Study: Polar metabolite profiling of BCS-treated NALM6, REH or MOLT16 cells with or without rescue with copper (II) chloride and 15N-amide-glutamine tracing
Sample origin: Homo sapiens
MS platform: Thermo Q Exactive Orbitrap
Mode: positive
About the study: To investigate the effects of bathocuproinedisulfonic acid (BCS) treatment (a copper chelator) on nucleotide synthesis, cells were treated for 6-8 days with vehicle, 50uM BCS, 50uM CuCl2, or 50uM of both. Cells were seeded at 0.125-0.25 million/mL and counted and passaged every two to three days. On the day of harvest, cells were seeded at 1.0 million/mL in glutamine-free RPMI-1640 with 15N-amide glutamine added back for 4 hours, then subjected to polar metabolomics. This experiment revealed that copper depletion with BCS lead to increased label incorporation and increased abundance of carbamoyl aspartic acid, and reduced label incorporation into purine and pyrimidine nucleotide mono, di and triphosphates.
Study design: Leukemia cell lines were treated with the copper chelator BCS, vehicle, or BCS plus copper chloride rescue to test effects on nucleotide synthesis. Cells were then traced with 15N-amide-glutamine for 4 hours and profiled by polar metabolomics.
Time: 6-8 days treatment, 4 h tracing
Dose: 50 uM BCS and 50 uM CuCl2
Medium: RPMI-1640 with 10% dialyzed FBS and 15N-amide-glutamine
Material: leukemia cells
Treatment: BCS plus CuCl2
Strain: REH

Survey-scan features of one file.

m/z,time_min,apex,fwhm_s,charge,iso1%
513.120,11.53,1.2e5,33,-,-
495.110,11.53,1.1e5,39,-,-
477.099,11.53,8.8e4,39,-,-
196.983,11.53,8.2e4,25,-,-
207.061,11.56,5.2e5,56,-,-
162.040,11.56,2.8e5,64,-,-
191.038,11.56,2.6e5,42,-,-
226.075,11.56,2.1e5,42,-,-
209.049,11.56,1.7e5,49,-,-
482.997,11.56,1.5e5,30,-,-
189.051,11.58,6.7e5,46,-,-
252.993,11.58,4.6e5,33,-,-
187.001,11.58,8.9e4,13,-,-
183.041,11.58,8.5e4,37,-,-
645.129,11.61,3.2e5,18,1,28
451.119,11.61,3.0e5,22,1,20
330.028,11.61,2.7e5,30,-,-
181.009,11.63,5.8e5,28,-,-
361.087,11.63,2.8e5,24,-,-
271.053,11.63,1.5e5,45,-,-
254.106,11.63,1.4e5,51,-,-
512.047,11.63,9.3e4,13,-,-
519.104,11.63,8.2e4,15,-,-
518.076,11.63,7.3e4,33,-,-
334.984,11.66,1.6e5,24,-,-
507.092,11.66,1.0e5,12,-,-
301.052,11.66,8.3e4,16,-,-
172.142,11.66,8.3e4,451,-,-
412.961,11.66,7.6e4,21,-,-
246.001,11.68,6.3e5,39,-,-
425.083,11.68,1.6e5,24,-,-
251.027,11.68,1.2e5,13,-,-
340.079,11.71,1.9e5,12,-,-
327.102,11.71,1.2e5,43,-,-
261.036,11.71,1.1e5,15,-,-
395.109,11.71,1.1e5,16,-,-
333.042,11.71,1.0e5,16,-,-
334.000,11.71,7.4e4,10,-,-
236.124,11.73,6.8e5,21,1,9
346.087,11.73,3.1e5,18,-,-
474.085,11.73,1.6e5,18,-,-
485.013,11.73,7.8e4,10,-,-
147.029,11.76,6.4e5,42,-,-
268.066,11.76,1.3e5,15,-,-
275.050,11.76,1.2e5,25,-,-
437.104,11.76,1.2e5,21,-,-
410.091,11.76,1.1e5,25,-,-
407.092,11.76,8.1e4,18,-,-
216.050,11.78,9.4e5,13,1,8
260.039,11.78,7.9e5,13,1,9
383.092,11.78,4.4e5,31,1,13
174.998,11.78,3.7e5,22,-,-
386.080,11.78,3.5e5,13,-,-
320.107,11.78,2.9e5,13,-,-
469.129,11.78,2.0e5,18,-,-
405.074,11.78,1.6e5,16,-,-
238.038,11.78,1.4e5,13,-,-
445.038,11.78,1.4e5,13,-,-
444.078,11.78,1.4e5,12,-,-
434.091,11.78,1.2e5,30,-,-
449.034,11.78,1.1e5,10,-,-
487.028,11.78,1.1e5,16,-,-
274.066,11.78,1.0e5,13,-,-
635.139,11.78,9.1e4,16,-,-
472.129,11.78,7.4e4,21,-,-
231.061,11.81,9.4e5,40,1,10
211.019,11.81,2.5e5,22,-,-
337.000,11.81,2.1e5,15,-,-
129.019,11.81,2.0e5,45,-,-
255.008,11.81,1.9e5,24,-,-
302.097,11.81,1.6e5,13,-,-
742.003,11.81,1.3e5,13,-,-
740.008,11.81,1.2e5,12,-,-
251.185,11.81,1.2e5,504,-,-
332.044,11.81,1.2e5,13,-,-
448.050,11.81,1.1e5,15,-,-
446.092,11.81,1.0e5,10,-,-
616.159,11.81,9.9e4,15,-,-
335.071,11.81,9.7e4,12,-,-
230.049,11.81,9.6e4,39,-,-
450.087,11.81,7.3e4,40,-,-
613.156,11.83,7.2e5,18,1,30
233.027,11.83,4.1e5,12,-,-
360.052,11.83,2.9e5,21,-,-
220.093,11.83,2.6e5,12,-,-
598.000,11.83,2.4e5,22,1,32
261.071,11.83,2.0e5,15,-,-
193.009,11.83,1.6e5,21,-,-
451.050,11.83,8.0e4,6,-,-
244.045,11.86,7.2e5,13,1,8
319.065,11.86,2.7e5,99,-,-
348.075,11.86,2.0e5,22,1,38
172.024,11.86,1.9e5,37,-,-
437.090,11.86,1.4e5,28,-,-
443.094,11.86,1.3e5,15,-,-
355.097,11.86,1.3e5,24,-,-
274.040,11.86,1.2e5,12,-,-
226.035,11.86,1.2e5,10,-,-
266.026,11.86,1.1e5,12,-,-
240.050,11.86,1.0e5,15,-,-
467.007,11.86,8.6e4,7,-,-
126.019,11.86,7.6e4,36,-,-
619.163,11.88,5.0e5,13,1,21
319.076,11.88,4.6e5,18,1,12
443.051,11.88,4.2e5,13,1,25
348.055,11.88,3.9e5,21,1,13
289.066,11.88,2.3e5,18,-,-
323.045,11.88,1.5e5,13,-,-
194.030,11.88,1.0e5,13,-,-
326.070,11.88,7.9e4,18,-,-
136.040,11.88,7.5e4,51,-,-
211.036,11.88,7.3e4,10,-,-
465.033,11.91,2.3e5,18,1,29
269.037,11.91,2.1e5,18,-,-
411.123,11.91,1.1e5,19,-,-
180.095,11.91,9.8e4,19,-,-
289.102,11.91,8.2e4,16,-,-
164.067,11.93,8.4e5,18,-,-
213.036,11.93,1.4e5,13,-,-
265.066,11.93,1.4e5,19,-,-
196.026,11.93,1.1e5,9,-,-
200.041,11.93,9.7e4,13,-,-
211.003,11.93,9.0e4,12,-,-
195.026,11.95,8.1e5,12,-,-
82.014,11.95,1.7e5,18,-,-
197.023,11.95,1.1e5,13,-,-
315.067,11.95,9.3e4,13,-,-
344.990,11.95,8.9e4,7,-,-
388.047,11.98,8.4e5,16,1,14
144.066,11.98,6.9e5,24,-,-
236.051,11.98,2.6e5,13,-,-
166.065,11.98,1.5e5,16,-,-
203.151,11.98,1.3e5,21,-,-
270.102,11.98,1.1e5,233,-,-
593.080,11.98,8.8e4,13,-,-
590.088,11.98,7.9e4,9,-,-
117.114,11.98,7.8e4,21,-,-
404.021,12.00,1.3e5,18,-,-
454.096,12.00,1.2e5,13,-,-
746.096,12.00,1.1e5,25,-,-
190.119,12.00,7.8e4,48,-,-
176.103,12.03,3.0e5,120,-,-
344.058,12.03,2.0e5,21,-,-
124.042,12.03,1.2e5,12,-,-
467.114,12.03,1.1e5,42,-,-
115.039,12.03,1.1e5,60,-,-
126.055,12.05,9.4e5,59,1,7
192.051,12.05,8.8e5,6,-,-
250.092,12.05,7.9e5,6,-,-
132.102,12.05,7.6e5,13,-,-
333.085,12.05,7.6e5,6,-,-
167.082,12.05,7.5e5,6,-,-
303.081,12.05,7.1e5,8,-,-
293.097,12.05,6.9e5,6,-,-
101.071,12.05,6.6e5,6,-,-
296.096,12.05,6.1e5,6,-,-
233.076,12.05,6.1e5,6,-,-
260.076,12.05,5.4e5,6,-,-
245.076,12.05,4.8e5,9,-,-
111.092,12.05,4.8e5,23,-,-
133.061,12.05,4.7e5,6,-,-
191.067,12.05,4.6e5,6,-,-
113.071,12.05,4.5e5,6,-,-
164.103,12.05,4.3e5,15,-,-
185.056,12.05,4.0e5,6,-,-
259.092,12.05,3.6e5,6,-,-
214.071,12.05,3.6e5,6,-,-
195.077,12.05,3.5e5,12,-,-
129.066,12.05,3.3e5,6,-,-
155.045,12.05,2.7e5,6,-,-
206.066,12.05,2.6e5,7,-,-
155.082,12.05,2.5e5,6,-,-
149.071,12.05,2.5e5,10,-,-
506.074,12.05,2.4e5,6,-,-
151.098,12.05,2.2e5,6,-,-
265.102,12.05,2.1e5,8,-,-
242.066,12.05,2.1e5,9,-,-
184.108,12.05,2.1e5,18,-,-
172.061,12.05,2.0e5,18,-,-
153.066,12.05,1.9e5,6,-,-
306.081,12.05,1.9e5,8,-,-
127.050,12.05,1.3e5,9,-,-
267.118,12.05,1.3e5,7,-,-
89.071,12.05,1.2e5,9,-,-
663.452,12.05,1.2e5,116,-,-
180.078,12.05,1.1e5,22,-,-
75.055,12.05,9.2e4,24,-,-
119.090,12.05,9.1e4,448,-,-
249.071,12.08,5.2e5,14,-,-
428.083,12.08,2.2e5,20,-,-
433.330,12.08,1.1e5,505,-,-
181.090,12.10,8.6e5,68,1,16
284.059,12.10,2.2e5,65,-,-
162.083,12.10,7.2e4,17,-,-
180.095,12.13,8.9e4,30,-,-
128.144,12.13,8.3e4,372,-,-
144.066,12.15,6.0e5,54,1,8
717.977,12.15,1.3e5,15,1,36
617.945,12.15,8.9e4,39,-,-
259.021,12.15,8.1e4,17,-,-
